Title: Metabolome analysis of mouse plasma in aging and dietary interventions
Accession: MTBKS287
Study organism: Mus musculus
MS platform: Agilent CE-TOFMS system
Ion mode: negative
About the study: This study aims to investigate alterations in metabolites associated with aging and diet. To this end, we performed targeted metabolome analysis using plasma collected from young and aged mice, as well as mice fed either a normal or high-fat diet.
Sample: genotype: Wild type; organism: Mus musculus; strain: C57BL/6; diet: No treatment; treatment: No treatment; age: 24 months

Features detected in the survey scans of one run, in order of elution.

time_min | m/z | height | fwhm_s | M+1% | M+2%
0.71 | 60.618 | 3.4e3 | 9 | - | -
0.71 | 58.549 | 2.9e3 | 10 | - | -
0.71 | 92.425 | 2.3e3 | 7 | - | -
0.72 | 119.974 | 6.3e3 | 5 | - | -
0.72 | 123.989 | 2.4e3 | 10 | - | -
0.75 | 106.021 | 2.5e3 | 13 | - | -
0.75 | 92.526 | 1.8e3 | 8 | - | -
0.76 | 60.717 | 3.1e3 | 8 | - | -
0.77 | 121.252 | 2.1e3 | 6 | - | -
0.77 | 121.739 | 1.4e3 | 7 | - | -
0.79 | 58.767 | 4.1e3 | 6 | - | -
0.79 | 120.805 | 2.5e3 | 4 | - | -
0.80 | 120.856 | 2.7e3 | 5 | - | -
0.80 | 61.358 | 2.1e3 | 6 | - | -
0.80 | 118.085 | 1.9e3 | 5 | - | -
0.82 | 92.133 | 9.9e3 | 6 | - | -
0.82 | 124.036 | 3.5e3 | 10 | - | -
0.83 | 118.761 | 1.6e3 | 7 | - | -
0.83 | 94.991 | 1.6e3 | 9 | - | -
0.83 | 61.637 | 1.5e3 | 8 | - | -
0.83 | 682.024 | 1.5e3 | 25 | - | -
0.83 | 61.865 | 1.4e3 | 5 | - | -
0.84 | 61.482 | 1.8e3 | 4 | - | -
0.85 | 60.573 | 3.9e3 | 5 | - | -
0.85 | 77.022 | 1.4e3 | 15 | - | -
0.86 | 58.722 | 4.0e3 | 3 | - | -
0.86 | 61.459 | 1.7e3 | 5 | - | -
0.87 | 58.633 | 3.8e3 | 8 | - | -
0.87 | 61.390 | 2.0e3 | 7 | - | -
0.87 | 118.470 | 1.9e3 | 9 | - | -
0.90 | 60.374 | 4.6e3 | 5 | - | -
0.91 | 118.198 | 1.9e3 | 6 | - | -
0.92 | 119.840 | 8.0e3 | 4 | - | -
0.92 | 120.203 | 7.1e3 | 5 | - | -
0.93 | 119.917 | 6.9e3 | 6 | - | -
0.93 | 124.039 | 3.8e3 | 16 | - | -
0.93 | 121.136 | 2.8e3 | 5 | - | -
0.93 | 92.498 | 1.9e3 | 5 | - | -
0.94 | 120.574 | 3.4e3 | 9 | - | -
0.94 | 121.714 | 1.6e3 | 6 | - | -
